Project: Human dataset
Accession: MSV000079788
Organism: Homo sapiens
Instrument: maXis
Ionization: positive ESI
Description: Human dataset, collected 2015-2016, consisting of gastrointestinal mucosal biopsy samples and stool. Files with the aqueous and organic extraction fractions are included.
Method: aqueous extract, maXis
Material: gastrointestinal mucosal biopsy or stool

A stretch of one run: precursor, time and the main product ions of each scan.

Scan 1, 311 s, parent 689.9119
        MZ  Rel. Int.
---------------------
   131.071        149
   133.086        999
   144.077        773
   166.090        456
   177.112        638
   178.118        108
   188.102        488
   210.118        147
   221.138        290
   309.190         97

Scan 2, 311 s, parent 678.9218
        MZ  Rel. Int.
---------------------
   102.070        134
   124.080         83
   131.071         79
   133.086        999
   144.076        343
   146.093         80
   155.100        146
   166.090        176
   177.112        643
   221.139        134

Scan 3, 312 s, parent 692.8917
        MZ  Rel. Int.
---------------------
   133.086        170
   144.076        125
   166.092         94
   177.112        126
   188.105         86
   210.115         55
   221.138         51
   622.031         33
   689.881         43
   692.893        999

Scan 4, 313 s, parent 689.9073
        MZ  Rel. Int.
---------------------
   102.067        123
   124.080        230
   133.085        999
   134.089        117
   144.075        315
   155.097        161
   166.089        162
   177.111        750
   188.102        178
   221.136        139

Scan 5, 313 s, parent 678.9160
        MZ  Rel. Int.
---------------------
   117.090        256
   133.086        999
   144.077        206
   146.091        188
   157.088        195
   166.090        197
   177.112        647
   188.103        277
   221.136        352
   643.214        216

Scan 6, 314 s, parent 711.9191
        MZ  Rel. Int.
---------------------
   133.086        999
   134.088        100
   144.076        695
   166.089        822
   175.094        104
   177.111        739
   188.103        351
   210.115        277
   221.136        317
   265.164        146

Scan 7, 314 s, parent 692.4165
        MZ  Rel. Int.
---------------------
   102.067        358
   111.073        133
   124.080        479
   133.086        999
   134.088        113
   146.095        261
   155.097        354
   168.108        100
   177.112        540
   221.137        139

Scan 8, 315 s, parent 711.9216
        MZ  Rel. Int.
---------------------
   133.086        999
   144.077        574
   155.098        205
   166.089        392
   175.095        154
   177.111        698
   188.101        220
   221.137        317
   232.129        160
   265.163        154

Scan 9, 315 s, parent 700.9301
        MZ  Rel. Int.
---------------------
   124.080        345
   131.068        252
   133.085        980
   134.089        165
   144.077        552
   155.102        238
   166.088        376
   168.103        207
   177.112        999
   221.136        305

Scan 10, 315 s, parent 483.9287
        MZ  Rel. Int.
---------------------
   102.067        242
   124.079        253
   133.085        999
   144.077        240
   146.092        228
   177.111        490
   221.137        155
   233.067        108
   393.206        115
   481.919        125

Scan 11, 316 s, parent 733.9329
        MZ  Rel. Int.
---------------------
   131.069        113
   133.086        999
   144.076        696
   155.097        140
   166.090        447
   177.111        840
   188.103        346
   210.115        302
   221.137        280
   232.128        121

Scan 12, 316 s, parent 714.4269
        MZ  Rel. Int.
---------------------
   102.068        253
   124.080        247
   133.085        999
   146.093        285
   155.098        311
   175.096        162
   177.111        611
   178.115         91
   199.125        103
   221.137        185

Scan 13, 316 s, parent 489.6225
        MZ  Rel. Int.
---------------------
   102.067        270
   131.060        180
   133.085        999
   144.077        530
   152.057        227
   166.089        392
   174.072        224
   177.111        899
   196.085        159
   221.137        228

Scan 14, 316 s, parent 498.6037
        MZ  Rel. Int.
---------------------
   133.085        413
   138.032        152
   144.076        219
   166.088        210
   177.111        355
   233.069        146
   277.094        128
   496.599        448
   496.931        482
   498.603        999

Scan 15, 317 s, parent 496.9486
        MZ  Rel. Int.
---------------------
   133.085        999
   138.031        351
   144.076        445
   147.036        238
   166.089        343
   177.111        782
   188.102        247
   233.069        289
   251.079        263
   277.095        236

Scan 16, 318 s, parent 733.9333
        MZ  Rel. Int.
---------------------
   102.067        152
   124.080        120
   133.085        999
   144.076        579
   155.098        309
   166.089        316
   177.111        625
   178.115        143
   188.102        174
   221.136        305

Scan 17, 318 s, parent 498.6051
        MZ  Rel. Int.
---------------------
   102.067        269
   124.080        270
   133.086        999
   144.077        267
   146.094        149
   177.111        642
   221.135        225
   496.597        166
   496.932        172
   498.600        175

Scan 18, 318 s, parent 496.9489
        MZ  Rel. Int.
---------------------
   102.067        385
   124.080        310
   133.085        999
   144.076        262
   146.093        211
   155.098        193
   166.088        141
   177.112        696
   221.138        133
   481.260        175

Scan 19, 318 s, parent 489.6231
        MZ  Rel. Int.
---------------------
   102.067        637
   111.072        123
   124.080        320
   133.086        999
   134.087         66
   146.092        338
   155.098        185
   159.100         76
   177.110        527
   221.137         93

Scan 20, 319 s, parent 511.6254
        MZ  Rel. Int.
---------------------
   133.085        982
   138.032        420
   144.076        897
   160.044        335
   166.088        423
   174.072        318
   177.111        999
   221.136        367
   233.069        404
   277.094        362

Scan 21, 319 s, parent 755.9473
        MZ  Rel. Int.
---------------------
   129.100        217
   131.070        146
   133.085        999
   144.075        793
   166.089        452
   175.096        139
   177.111        896
   188.102        268
   210.115        307
   221.138        406

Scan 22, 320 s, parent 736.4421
        MZ  Rel. Int.
---------------------
   102.067        319
   124.081        294
   129.102        225
   133.085        999
   134.088        178
   146.092        203
   155.098        442
   177.111        465
   221.137        178
   622.029        194

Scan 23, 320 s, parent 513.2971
        MZ  Rel. Int.
---------------------
   102.067        374
   124.080        328
   133.085        999
   144.077        235
   146.093        160
   166.088        184
   177.111        736
   221.138        133
   481.258        111
   511.273        113

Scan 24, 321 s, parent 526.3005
        MZ  Rel. Int.
---------------------
   133.085        999
   138.032        421
   144.076        972
   160.044        204
   166.089        708
   177.111        821
   188.102        411
   210.115        161
   221.138        299
   232.127        198

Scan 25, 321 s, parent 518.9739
        MZ  Rel. Int.
---------------------
   133.085        999
   144.076        589
   146.093        159
   152.059        141
   166.089        348
   177.111        905
   188.103        152
   210.116        136
   221.137        238
   265.164        132

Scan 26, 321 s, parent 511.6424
        MZ  Rel. Int.
---------------------
   102.067        314
   124.080        270
   133.086        999
   144.076        179
   146.093        191
   155.098        150
   166.089        142
   177.111        560
   221.138         90
   481.262         91

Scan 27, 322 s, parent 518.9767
        MZ  Rel. Int.
---------------------
   102.068        267
   124.081        173
   133.086        999
   144.076        238
   146.093        146
   155.098        124
   166.088        176
   174.073        103
   177.113        550
   221.137        100

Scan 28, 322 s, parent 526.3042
        MZ  Rel. Int.
---------------------
   102.067        380
   124.081        189
   133.086        931
   144.076        457
   146.093        183
   166.090        287
   177.112        999
   221.138        191
   393.208        129
   437.234        116

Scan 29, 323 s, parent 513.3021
        MZ  Rel. Int.
---------------------
   102.068        757
   124.081        380
   133.086        999
   144.077        270
   146.094        199
   177.114        586
   221.136        208
   349.188        147
   437.240        172
   481.258        175

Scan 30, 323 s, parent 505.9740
        MZ  Rel. Int.
---------------------
    89.060        125
   102.067        444
   111.075        109
   124.081        239
   129.104        127
   133.086        999
   134.090        167
   144.076        124
   159.103        111
   177.112        599

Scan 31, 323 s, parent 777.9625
        MZ  Rel. Int.
---------------------
   102.067        117
   124.079        250
   133.086        999
   144.077        259
   146.093        285
   155.098        292
   166.092        129
   177.113        790
   188.101        256
   199.125        111

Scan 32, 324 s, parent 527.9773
        MZ  Rel. Int.
---------------------
   102.068        295
   124.080        305
   133.086        999
   144.076        245
   146.094        175
   155.099        104
   166.090        137
   177.112        619
   221.138        111
   525.288         97

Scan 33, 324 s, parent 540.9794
        MZ  Rel. Int.
---------------------
   102.068        180
   133.085        999
   138.033        315
   144.077        703
   160.046        165
   166.090        452
   177.113        786
   188.104        280
   210.116        191
   221.139        257

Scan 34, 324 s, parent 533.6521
        MZ  Rel. Int.
---------------------
   102.068        292
   124.080        177
   133.086        999
   144.076        421
   155.098        137
   166.089        221
   174.073        133
   177.112        753
   188.104        139
   221.138        159

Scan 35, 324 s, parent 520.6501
        MZ  Rel. Int.
---------------------
   102.068        608
   111.072         65
   124.081        249
   133.086        999
   134.088         69
   146.095        150
   155.098        116
   177.112        421
   178.118         96
   221.140         67

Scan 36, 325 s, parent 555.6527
        MZ  Rel. Int.
---------------------
   133.085        999
   138.032        213
   144.076        834
   146.093        137
   166.089        579
   174.072        123
   177.111        727
   188.102        394
   210.115        217
   221.136        284

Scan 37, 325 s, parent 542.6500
        MZ  Rel. Int.
---------------------
   102.068        307
   124.080        285
   133.085        999
   144.076        310
   146.093        212
   155.098        110
   166.089        148
   168.106        111
   177.111        599
   221.137        133

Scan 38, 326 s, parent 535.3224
        MZ  Rel. Int.
---------------------
   102.067        422
   111.073         64
   124.080        353
   133.086        999
   134.089         64
   146.093        170
   155.099        110
   175.095         47
   177.111        437
   178.115         45

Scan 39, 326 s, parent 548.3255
        MZ  Rel. Int.
---------------------
   102.067        263
   124.081        187
   133.086        999
   144.076        659
   146.093        123
   155.098        118
   166.089        378
   177.112        764
   188.101        186
   221.137        268

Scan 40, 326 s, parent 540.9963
        MZ  Rel. Int.
---------------------
   102.067        457
   124.080        207
   133.086        999
   144.077        183
   146.093        220
   155.098        160
   166.088        115
   177.112        543
   221.138        125
   349.180        111

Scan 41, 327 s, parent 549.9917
        MZ  Rel. Int.
---------------------
   102.067        382
   124.080        293
   131.070         67
   133.086        999
   144.077        186
   146.093        195
   155.099        157
   166.089        117
   177.112        514
   221.138        108

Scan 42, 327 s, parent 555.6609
        MZ  Rel. Int.
---------------------
   102.067        373
   124.080        280
   133.086        999
   144.076        459
   146.093        267
   155.098        154
   166.089        213
   177.112        778
   188.103        117
   221.137        224

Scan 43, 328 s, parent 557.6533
        MZ  Rel. Int.
---------------------
   102.067        299
   124.080        325
   133.086        999
   144.076        275
   146.093        249
   155.099         86
   166.089        186
   177.112        624
   188.102         84
   221.138        123

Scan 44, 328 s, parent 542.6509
        MZ  Rel. Int.
---------------------
   102.067        285
   124.080        265
   131.069        145
   133.086        999
   144.077        160
   146.092        338
   159.097        142
   177.112        565
   221.139        209
   331.165        132

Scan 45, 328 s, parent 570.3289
        MZ  Rel. Int.
---------------------
   102.067        210
   124.080        186
   133.086        999
   144.076        479
   146.092        182
   166.090        337
   177.111        703
   188.101        169
   210.115        145
   221.137        271

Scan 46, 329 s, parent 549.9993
        MZ  Rel. Int.
---------------------
   102.068        506
   111.071        129
   124.080        469
   131.068         72
   133.086        999
   134.089        100
   146.093        286
   155.099        259
   168.108        121
   177.110        464

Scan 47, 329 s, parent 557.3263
        MZ  Rel. Int.
---------------------
   102.067        386
   124.081        289
   133.086        999
   144.076        307
   146.093        245
   155.099        122
   166.089        167
   177.112        599
   221.136        139
   393.204        211

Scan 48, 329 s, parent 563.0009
        MZ  Rel. Int.
---------------------
   102.068        413
   117.091         64
   124.080        379
   133.086        999
   144.076        143
   146.093        199
   155.098        179
   166.090         57
   177.111        497
   221.137         78

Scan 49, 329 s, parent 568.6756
        MZ  Rel. Int.
---------------------
   102.068        273
   124.080        301
   133.085        999
   144.077        201
   146.094        188
   155.099        145
   166.089        118
   175.094        100
   177.111        624
   221.136        180

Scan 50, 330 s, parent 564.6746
        MZ  Rel. Int.
---------------------
   102.067        540
   111.073         61
   124.080        298
   131.070         63
   133.086        999
   134.089         70
   146.093        201
   155.098        140
   177.111        377
   221.136         92

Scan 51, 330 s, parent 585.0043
        MZ  Rel. Int.
---------------------
   102.067        209
   133.085        999
   144.076        662
   146.092        142
   155.098        120
   166.089        462
   177.112        735
   188.102        303
   210.113        169
   221.138        229

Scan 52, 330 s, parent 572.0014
        MZ  Rel. Int.
---------------------
   102.068        350
   124.081        338
   133.085        999
   144.076        345
   146.093        143
   155.099        132
   177.112        648
   178.116        110
   221.137        131
   393.208        107

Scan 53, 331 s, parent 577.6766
        MZ  Rel. Int.
---------------------
   102.067        302
   124.080        281
   133.086        999
   144.076        192
   146.093        166
   155.098        147
   166.088        127
   175.094         59
   177.111        440
   221.137         99

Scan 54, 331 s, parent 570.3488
        MZ  Rel. Int.
---------------------
   102.067        388
   124.081        332
   133.085        999
   144.076        295
   146.093        247
   155.098        147
   166.088        182
   177.112        608
   221.137        116
   437.228         94

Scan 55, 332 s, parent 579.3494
        MZ  Rel. Int.
---------------------
   102.067        436
   111.072         71
   124.080        372
   131.068         63
   133.086        999
   144.076         61
   146.093        202
   155.098        199
   177.112        454
   221.137         82

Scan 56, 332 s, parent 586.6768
        MZ  Rel. Int.
---------------------
   102.067        431
   124.080        312
   133.086        999
   144.076        357
   146.093        227
   155.097        175
   166.089        150
   177.111        706
   188.101        113
   221.137        180

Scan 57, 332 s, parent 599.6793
        MZ  Rel. Int.
---------------------
   102.067        203
   133.086        999
   144.077        797
   146.092        167
   166.089        571
   177.111        895
   188.102        380
   210.114        194
   221.138        247
   232.129        163

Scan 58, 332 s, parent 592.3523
        MZ  Rel. Int.
---------------------
   102.067        332
   124.080        297
   133.085        999
   144.076        355
   146.093        167
   155.099        178
   166.089        235
   177.111        634
   188.101         83
   221.138        187

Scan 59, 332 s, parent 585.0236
        MZ  Rel. Int.
---------------------
   102.068        259
   124.081        287
   133.086        999
   144.076        287
   146.093        220
   155.099        197
   166.089        130
   177.111        589
   221.138        174
   481.259         97

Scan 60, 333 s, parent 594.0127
        MZ  Rel. Int.
---------------------
   102.066        426
   117.088         77
   124.078        350
   133.083        999
   134.087         68
   144.073        105
   146.090        236
   155.095        161
   177.108        566
   221.133         79
